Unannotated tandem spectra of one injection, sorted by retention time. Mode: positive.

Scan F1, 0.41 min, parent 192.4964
mz,intensity
61.0113,17
63.9984,5
78.0139,4
79.0217,100
114.0913,22
123.0082,4
136.9724,3
150.9510,21
167.9540,3
168.9617,21

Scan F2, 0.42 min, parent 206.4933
mz,intensity
61.0114,14
62.9906,30
78.0139,100
79.0217,28
144.9878,67
150.9512,20
152.9667,12
168.9620,15
178.9458,30
196.9565,55

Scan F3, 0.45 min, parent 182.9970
mz,intensity
62.0192,38
79.0217,84
98.9844,16
113.9884,35
115.9812,36
122.9937,92
143.9902,100
145.9829,36
148.9559,28
166.9662,50

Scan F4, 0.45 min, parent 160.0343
mz,intensity
61.0114,1
63.0072,1
63.9984,4
65.9942,4
79.0217,75
80.0210,22
80.0250,63
81.0174,100
82.0207,65

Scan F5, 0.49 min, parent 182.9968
mz,intensity
62.0192,40
79.0217,95
98.9845,14
113.9883,35
115.9812,40
122.9937,96
143.9901,100
145.9829,37
148.9558,31
166.9662,57

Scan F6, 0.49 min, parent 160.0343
mz,intensity
61.0113,1
63.0071,1
63.9984,3
64.0103,1
65.9942,4
79.0217,73
80.0210,21
80.0251,61
81.0174,100
82.0207,65

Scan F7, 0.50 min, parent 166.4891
mz,intensity
61.0113,16
62.9906,51
78.0139,100
79.0217,49
123.9915,16
132.9606,18
143.9902,23
148.9557,26
150.9512,17
150.9712,17

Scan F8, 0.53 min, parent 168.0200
mz,intensity
61.0113,21
62.9906,58
78.0139,100
79.0217,35
108.0165,15
123.9914,17
134.9561,31
144.9878,25
150.9510,43
152.9667,23

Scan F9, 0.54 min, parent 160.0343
mz,intensity
61.0113,1
62.0147,1
63.0071,1
63.9984,4
65.9942,4
79.0217,75
80.0210,22
80.0251,67
81.0174,100
82.0207,66

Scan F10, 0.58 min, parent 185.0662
mz,intensity
62.0192,34
65.0062,59
78.0139,63
79.0217,79
107.0526,100
123.9914,31
124.9911,59
145.9862,46
153.9593,30
154.9933,48

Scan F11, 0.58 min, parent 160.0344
mz,intensity
62.0147,1
63.0071,1
63.9984,3
65.0018,1
65.9941,5
79.0217,77
80.0210,20
80.0251,66
81.0175,100
82.0207,67

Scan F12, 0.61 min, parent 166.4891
mz,intensity
61.0114,19
62.0192,18
62.9906,58
78.0139,100
79.0217,55
132.9608,18
143.9901,22
148.9559,25
150.9513,18
150.9712,19

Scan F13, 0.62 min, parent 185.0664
mz,intensity
62.0192,10
65.0062,26
78.0139,19
79.0217,31
107.0526,100
123.9914,11
124.9911,18
145.9863,15
153.9592,9
154.9931,14

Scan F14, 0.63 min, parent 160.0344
mz,intensity
61.0114,1
63.0071,1
63.9984,3
65.0018,1
65.9941,4
79.0217,77
80.0210,21
80.0251,66
81.0174,100
82.0207,67

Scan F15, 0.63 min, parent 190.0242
mz,intensity
61.0113,18
62.0192,19
79.0217,100
108.9974,11
116.0052,58
125.0104,10
130.0209,62
139.0261,20
160.0226,28
179.9544,34

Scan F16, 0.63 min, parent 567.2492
mz,intensity
118.0650,3
146.0602,7
178.0865,13
195.0804,4
207.0804,5
223.0757,9
235.0755,12
255.1013,9
267.1021,6
284.1281,100

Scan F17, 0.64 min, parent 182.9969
mz,intensity
62.0192,40
79.0217,88
105.0369,18
113.9883,21
115.9813,35
122.9937,91
143.9901,100
145.9830,32
148.9558,27
166.9664,52

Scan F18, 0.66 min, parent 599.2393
mz,intensity
146.0593,6
178.0862,18
191.1277,5
195.0812,5
223.0755,6
235.0749,12
255.1007,9
284.1279,100
422.8712,5
584.6280,5

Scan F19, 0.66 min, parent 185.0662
mz,intensity
62.0192,35
78.0139,64
79.0217,93
107.0526,100
123.9914,37
124.9912,62
145.9864,54
153.9593,30
154.9932,47
168.9617,32

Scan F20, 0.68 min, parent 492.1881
mz,intensity
81.0704,15
145.0682,17
146.0593,8
178.0868,11
209.0662,47
223.0755,13
235.0755,7
284.1278,100
334.3420,6

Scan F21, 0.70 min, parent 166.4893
mz,intensity
61.0114,19
62.9906,56
78.0139,100
79.0217,50
123.9914,18
134.9561,15
143.9901,20
144.9880,19
148.9558,23
150.9512,24

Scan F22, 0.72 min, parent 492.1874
mz,intensity
81.0706,8
92.0053,8
145.0685,22
146.0598,8
178.0866,15
209.0666,41
235.0765,12
255.0998,7
284.1284,100
366.6831,8

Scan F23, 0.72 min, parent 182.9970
mz,intensity
62.0192,36
79.0218,100
113.9884,25
115.9813,37
122.9937,79
132.9243,10
143.9902,92
145.9830,40
148.9558,29
166.9663,49

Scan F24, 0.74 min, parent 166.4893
mz,intensity
61.0113,17
62.0192,19
62.9906,50
78.0139,100
79.0217,58
123.9914,19
143.9901,21
144.9879,17
148.9556,22
150.9513,21

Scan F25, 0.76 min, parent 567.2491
mz,intensity
118.0653,3
146.0601,6
178.0862,13
195.0803,3
207.0806,5
223.0751,10
235.0751,12
255.1016,9
267.1014,6
284.1280,100

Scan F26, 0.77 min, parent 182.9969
mz,intensity
62.0191,36
79.0217,93
113.9885,26
115.9811,37
122.9937,86
143.9901,100
145.9830,28
148.9557,25
152.9954,11
166.9664,61

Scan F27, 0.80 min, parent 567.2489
mz,intensity
146.0600,5
176.0701,2
178.0863,12
195.0801,3
207.0800,4
223.0751,8
235.0752,11
255.1012,9
267.1016,6
284.1279,100

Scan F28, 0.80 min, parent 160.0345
mz,intensity
61.0113,1
62.0146,1
63.0071,2
63.9984,4
65.9942,4
79.0217,69
80.0210,20
80.0250,61
81.0174,100
82.0207,62

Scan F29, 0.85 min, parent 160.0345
mz,intensity
63.0070,1
63.9984,4
65.0017,1
65.9942,4
79.0217,73
80.0210,22
80.0251,65
81.0175,100
82.0208,64

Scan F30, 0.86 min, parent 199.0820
mz,intensity
57.0706,14
65.0062,100
79.0217,3
121.0681,92

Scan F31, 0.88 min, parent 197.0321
mz,intensity
57.0707,10
79.0217,34
107.0000,17
116.0052,100
125.0106,21
137.0289,5
138.9990,6
146.0070,20
167.0309,8
180.9669,7

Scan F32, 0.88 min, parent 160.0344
mz,intensity
61.0113,1
63.0071,1
63.9984,3
65.9941,4
79.0217,74
80.0210,21
80.0251,64
81.0175,100
82.0208,64
118.0015,1

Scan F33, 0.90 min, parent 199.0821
mz,intensity
57.0706,20
65.0062,66
79.0217,3
121.0681,100

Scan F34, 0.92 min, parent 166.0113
mz,intensity
57.0706,22
61.0114,27
62.0192,47
62.9906,23
78.0139,44
79.0217,100
114.9861,25
123.9914,69
144.9878,30
150.9511,47

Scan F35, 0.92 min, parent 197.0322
mz,intensity
57.0707,38
79.0218,23
116.0054,100
125.0106,23
137.0289,78
146.0072,18
146.0341,25
158.0254,10
167.0306,66
180.9665,17

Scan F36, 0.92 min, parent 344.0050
mz,intensity
56.0629,9
57.0706,34
62.0191,11
104.0655,10
133.9483,9
151.9590,17
181.9330,28
223.9417,10
265.9903,100
284.0027,16

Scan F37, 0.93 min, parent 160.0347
mz,intensity
61.0114,1
63.0073,2
63.9985,3
65.9943,5
79.0218,72
80.0211,21
80.0252,64
81.0176,100
82.0209,63
118.0019,1

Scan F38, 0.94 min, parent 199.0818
mz,intensity
57.0706,28
65.0063,17
79.0218,4
121.0682,100

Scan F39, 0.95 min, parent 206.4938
mz,intensity
57.0707,20
62.9907,24
78.0140,100
79.0218,51
128.1069,17
134.9563,14
144.9879,66
150.9512,21
178.9458,31
196.9566,48

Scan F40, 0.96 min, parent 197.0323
mz,intensity
57.0707,26
79.0218,17
116.0053,100
125.0106,23
137.0289,69
146.0071,24
146.0341,22
158.0250,12
167.0305,56
180.9668,12

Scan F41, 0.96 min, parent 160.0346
mz,intensity
63.0073,1
63.9984,4
64.0105,1
65.9942,4
79.0218,76
80.0211,22
80.0251,66
81.0175,100
82.0208,66
118.0015,1

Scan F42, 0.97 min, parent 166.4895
mz,intensity
61.0114,27
62.0191,25
62.9906,54
78.0139,100
79.0217,67
123.9914,21
124.9900,25
134.9559,17
148.9557,17
150.9512,29

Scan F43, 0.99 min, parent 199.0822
mz,intensity
57.0705,24
65.0061,20
79.0215,4
121.0679,100

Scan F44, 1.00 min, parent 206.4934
mz,intensity
61.0113,15
62.9906,28
78.0139,100
79.0217,56
128.1069,24
144.9879,68
150.9514,19
168.9614,14
178.9458,30
196.9568,49

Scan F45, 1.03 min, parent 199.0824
mz,intensity
57.0707,26
65.0063,24
74.0970,2
79.0219,4
121.0683,100

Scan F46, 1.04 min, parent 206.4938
mz,intensity
61.0114,14
62.9906,28
78.0139,100
79.0216,64
128.1071,27
144.9878,69
150.9510,15
168.9617,14
178.9455,34
196.9565,52

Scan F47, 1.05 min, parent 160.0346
mz,intensity
61.0112,1
63.0070,1
63.9983,3
65.9940,4
79.0215,69
80.0208,20
80.0249,60
81.0173,100
82.0206,60
118.0014,2

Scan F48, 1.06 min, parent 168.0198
mz,intensity
61.0114,21
62.9907,56
78.0140,100
79.0218,39
108.0167,21
123.9916,18
134.9563,25
144.9880,27
150.9513,40
152.9669,28

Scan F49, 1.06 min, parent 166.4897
mz,intensity
61.0114,21
62.0193,29
62.9907,54
78.0140,100
79.0218,67
123.9916,29
124.9901,27
144.9882,17
148.9558,20
150.9514,27

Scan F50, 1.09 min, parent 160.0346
mz,intensity
63.0071,2
63.9984,3
65.9942,4
79.0217,74
80.0210,21
80.0251,64
81.0175,100
82.0208,66
116.0055,1
118.0016,2

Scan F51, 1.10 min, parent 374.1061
mz,intensity
213.8861,8
225.8861,33
236.0696,8
247.0624,8
262.0863,9
264.0647,10
278.0803,17
279.0900,14
296.0918,100
313.8840,22

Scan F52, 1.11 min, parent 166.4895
mz,intensity
61.0114,20
62.0192,27
62.9906,52
78.0139,100
79.0217,74
123.9914,27
124.9902,28
143.9899,15
144.9879,17
150.9512,27

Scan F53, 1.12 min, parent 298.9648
mz,intensity
61.0113,41
192.9614,36
193.9624,100
238.9606,77
249.0764,42
253.0861,45
266.0797,85
267.0840,37
280.0942,42
281.1009,59

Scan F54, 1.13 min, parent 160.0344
mz,intensity
63.9984,4
65.0018,1
65.9941,3
79.0217,78
80.0210,21
80.0251,67
81.0174,100
82.0207,66
116.0050,3
118.0016,4

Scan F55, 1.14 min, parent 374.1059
mz,intensity
213.8864,11
225.8860,36
243.8972,8
247.0647,6
262.0862,13
264.0654,9
278.0810,16
279.0885,16
296.0919,100
313.8844,23

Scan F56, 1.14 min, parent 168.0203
mz,intensity
61.0114,19
62.9906,56
78.0139,100
79.0217,40
108.0166,20
134.9561,25
138.0181,21
144.9879,26
150.9511,40
152.9667,26

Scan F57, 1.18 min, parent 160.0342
mz,intensity
63.9983,3
64.0105,1
65.9940,3
79.0216,76
80.0209,20
80.0250,67
81.0174,100
82.0207,62
116.0048,3
118.0013,3

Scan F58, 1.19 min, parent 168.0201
mz,intensity
61.0113,21
62.9906,58
78.0138,100
79.0216,37
108.0165,23
134.9560,26
138.0181,19
144.9877,27
150.9510,40
152.9666,26

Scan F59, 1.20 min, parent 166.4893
mz,intensity
61.0113,25
62.0191,35
62.9905,49
78.0137,100
79.0215,80
123.9911,29
124.9898,28
144.9875,20
145.9855,19
150.9509,25

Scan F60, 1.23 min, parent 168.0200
mz,intensity
61.0113,21
62.9905,57
78.0138,100
79.0216,39
108.0164,23
134.9560,26
138.0180,19
144.9876,27
150.9509,41
152.9665,26

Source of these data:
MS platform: LTQ Orbitrap
Preparation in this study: Pure compounds analysed on an LTQ Orbitrap in positive ionisation mode.
Material: pure plant-derived natural compound
Run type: standard
Method: LTQ Orbitrap, positive mode
Project: MSMS-Chooser-[PF021361-STds]
Accession: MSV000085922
